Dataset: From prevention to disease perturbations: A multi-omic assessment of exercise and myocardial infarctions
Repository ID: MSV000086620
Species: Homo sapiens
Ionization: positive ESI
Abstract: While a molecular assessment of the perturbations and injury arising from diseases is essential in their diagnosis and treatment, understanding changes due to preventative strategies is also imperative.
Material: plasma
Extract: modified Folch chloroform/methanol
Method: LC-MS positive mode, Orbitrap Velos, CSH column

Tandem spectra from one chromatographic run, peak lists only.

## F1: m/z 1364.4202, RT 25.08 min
1349.243	164
1348.454	488
1316.296	361
1314.953	176
1314.086	107
1311.272	171
1307.423	393
1306.048	447
1304.987	180
1302.915	162
1301.611	190
1277.159	999
1247.842	103
1189.375	478
1179.780	567
1168.164	307
1121.913	191
932.090	227

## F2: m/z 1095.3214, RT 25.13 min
1090.453	259
1079.796	233
1078.892	421
1077.969	812
1077.066	999
1076.009	451
1075.029	487
1072.683	266
1067.566	271
1064.731	160
1062.766	361
1058.864	164
1053.753	836
1034.253	174
912.854	299
831.605	154
786.894	174
711.499	204

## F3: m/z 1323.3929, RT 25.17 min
1306.090	12
1275.352	999
1274.656	325
1273.711	58
1272.917	16
1261.253	30
1236.047	11
1127.351	15
1053.273	71
1052.480	24
1051.316	22
979.245	19
977.224	12
904.293	15
674.723	115
673.776	226
672.718	90

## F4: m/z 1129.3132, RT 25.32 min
1113.448	177
505.088	180
504.114	174
503.061	248
431.082	597
430.102	662
429.087	997
357.087	440
356.078	349
355.065	999
343.005	125
342.103	151
341.017	376
325.082	115
283.110	110
282.057	109
281.058	382
267.033	145

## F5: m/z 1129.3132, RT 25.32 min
1112.262	124
504.089	203
503.091	244
430.057	601
429.106	999
428.480	56
358.980	73
356.048	447
355.042	915
342.049	182
340.996	395
324.985	97
298.992	64
282.030	110
281.017	358
268.962	47
267.930	52
267.046	132

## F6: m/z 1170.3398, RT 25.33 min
1163.633	264
1158.655	332
1157.321	234
1154.139	270
1141.729	162
1138.798	535
1135.315	278
1131.635	349
1125.554	312
1123.818	139
1120.617	179
1117.798	999
1115.897	436
1114.747	269
985.491	552
735.581	427
674.763	566
667.492	350

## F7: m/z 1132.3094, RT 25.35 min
1115.269	280
505.083	422
504.260	198
433.047	232
432.072	471
431.084	999
430.071	640
429.052	878
358.184	172
357.112	698
356.152	606
355.064	785
343.075	281
341.996	232
341.023	308
283.037	272
282.183	204
281.070	300

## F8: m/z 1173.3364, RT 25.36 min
1159.827	252
1158.241	186
1153.604	252
1152.784	661
1147.613	425
1144.833	325
1136.078	693
1133.950	982
1121.302	999
1113.578	155
1112.806	256
1101.886	273
1084.922	520
1011.226	283
921.590	722
919.801	275
891.857	358
837.658	488

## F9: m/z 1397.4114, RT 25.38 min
1349.304	999
1348.508	765
1347.729	191
1346.845	48
1127.266	98
1126.322	49
1125.466	22
1053.360	32
1052.403	18
1051.471	14
977.400	12
905.263	17
904.363	14
831.221	18
355.168	10

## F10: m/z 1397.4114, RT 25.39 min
1348.298	999
1347.484	445
1346.536	106
1333.823	11
1126.330	89
1125.246	79
1052.266	37
1051.231	26
978.234	14
977.136	11
904.286	16
903.296	20
829.175	16
756.355	12
311.162	13

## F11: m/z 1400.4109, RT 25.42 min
1351.327	946
1350.680	999
1349.691	202
1348.424	16
1129.284	100
1128.313	57
1127.267	57
1126.292	14
1055.302	35
1054.365	21
1053.344	27
981.232	16
979.450	10
907.293	13
906.378	15
609.274	11

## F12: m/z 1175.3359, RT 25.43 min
1161.712	406
1157.562	573
1154.593	208
1150.969	334
1146.552	357
1145.485	999
1135.794	220
1127.435	326
1126.492	473
1120.629	174
1116.684	215
1086.418	353
1057.855	233
1012.314	183
1000.981	265
805.734	210
739.409	361
490.245	396

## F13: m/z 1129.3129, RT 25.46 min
1114.243	351
505.113	295
504.130	305
503.145	190
432.122	343
431.065	786
430.099	740
429.094	819
358.106	181
357.145	589
356.099	668
355.074	999
343.042	174
342.059	307
341.030	387
282.186	180
281.054	384
267.047	224

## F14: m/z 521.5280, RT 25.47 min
503.467	19
502.467	19
467.436	999
449.374	28
447.439	205
431.439	35
429.428	46
363.392	11
321.293	11
307.276	11
265.226	13
251.235	12
209.150	13
195.149	12
191.119	12
177.139	12
153.132	11
149.127	12

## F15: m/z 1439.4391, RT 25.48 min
1431.395	292
1422.506	369
1404.451	209
1403.076	233
1393.182	298
1382.718	365
1381.916	268
1379.293	236
1355.590	363
1352.926	196
1352.266	575
976.899	203
519.238	319
445.153	813
429.158	999
371.195	766
355.110	988
325.086	241

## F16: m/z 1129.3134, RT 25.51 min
1113.181	184
1111.993	193
505.177	223
504.177	120
503.171	172
431.151	482
430.100	441
429.139	929
359.046	80
357.150	337
356.073	340
355.021	999
343.110	85
342.178	108
340.936	246
282.188	96
281.038	294
267.013	82

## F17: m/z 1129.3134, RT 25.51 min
1112.170	235
1110.965	139
504.167	122
503.138	251
430.041	668
429.050	999
359.096	62
356.009	406
355.056	964
342.077	172
341.007	354
326.922	57
325.013	84
299.063	88
282.021	124
281.006	277
267.021	112
250.993	90

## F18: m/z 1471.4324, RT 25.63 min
1202.712	17
1103.186	19
806.370	17
463.522	16
341.020	23
311.098	43
299.354	17
281.050	34
238.080	151
237.079	999
225.042	44
224.064	16
223.064	138
221.084	37
207.069	105
207.032	36
163.061	63
149.045	27

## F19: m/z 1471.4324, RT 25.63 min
1422.331	999
1421.557	659
1420.674	157
1419.601	19
1408.238	13
1200.295	125
1199.268	73
1126.282	43
1125.306	26
1052.258	16
1051.256	15
978.276	20
977.346	18
904.225	17
903.240	15
830.244	11
829.178	12
607.124	11

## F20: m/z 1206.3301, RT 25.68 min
1189.460	137
506.147	289
505.082	532
504.104	288
503.165	323
432.088	361
431.139	999
430.104	611
429.090	663
357.082	550
356.132	397
355.069	653
343.044	258
342.073	254
341.046	251
283.065	286
282.052	220
281.052	540

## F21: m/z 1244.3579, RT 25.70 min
1226.028	999
1223.467	183
1222.382	196
1220.472	223
1200.617	331
1196.320	74
1187.232	442
1125.065	143
1099.985	113

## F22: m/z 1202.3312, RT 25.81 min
1186.399	76
1170.424	46
504.145	336
503.099	506
430.126	534
429.098	999
415.072	77
356.122	256
355.064	691
342.111	130
341.005	397
326.991	51
325.035	133
299.071	97
282.058	155
280.987	489
266.999	89
265.042	56

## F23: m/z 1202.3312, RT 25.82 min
1185.272	59
1169.417	37
577.207	27
503.087	529
429.066	999
415.001	75
369.129	32
359.088	33
355.071	637
341.005	322
327.047	55
324.965	113
299.046	52
285.030	29
280.991	389
267.056	83
265.044	44
249.071	25

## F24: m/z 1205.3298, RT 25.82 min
1188.542	215
506.140	163
505.149	546
504.120	616
503.037	295
432.100	381
431.136	494
430.108	869
429.080	999
357.047	551
356.076	544
355.072	832
343.088	178
342.081	380
341.019	374
324.994	270
282.088	261
281.116	644

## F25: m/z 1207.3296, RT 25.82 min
1166.112	811
1054.934	999
905.564	838
899.049	767
786.185	921
524.461	842
450.182	780
408.775	880
404.855	889
367.952	881
269.106	793
242.950	914
240.126	993
196.900	830
158.066	762
134.823	793
134.145	986
120.939	907

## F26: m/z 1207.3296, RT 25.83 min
1190.231	244
506.278	418
505.136	493
504.227	294
503.221	292
433.081	280
432.188	628
431.057	999
430.142	664
429.166	528
357.066	640
356.126	281
355.131	587
343.035	247
341.075	267
283.092	428
282.055	260
281.039	373

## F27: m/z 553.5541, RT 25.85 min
553.553	999
504.570	588
494.421	484
384.446	466
363.232	459
313.179	992
244.829	621
162.136	551
152.971	520

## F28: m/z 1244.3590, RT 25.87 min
1237.286	183
1230.691	120
1227.973	673
1227.026	999
1225.870	102
1216.594	169
1208.964	83
1207.289	272
1204.612	183
1200.541	107
1187.826	146
1187.075	423
1185.814	120
1104.937	77
1015.337	115
896.812	200
877.601	170
717.532	99

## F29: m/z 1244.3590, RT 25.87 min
1235.398	76
1226.874	421
1225.964	999
1224.984	69
1213.740	96
1211.851	111
1207.932	160
1206.447	46
1196.891	47
1186.395	201
1185.519	78
1184.661	101
1112.001	70
1056.716	48
946.460	59
830.311	46
690.350	63
523.418	71

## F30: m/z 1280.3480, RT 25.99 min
506.146	270
505.066	364
504.109	396
503.173	396
431.103	732
430.114	624
429.080	657
417.082	181
359.058	199
358.127	214
357.050	710
356.104	653
355.064	999
343.100	182
342.128	287
340.993	416
282.991	252
281.072	339
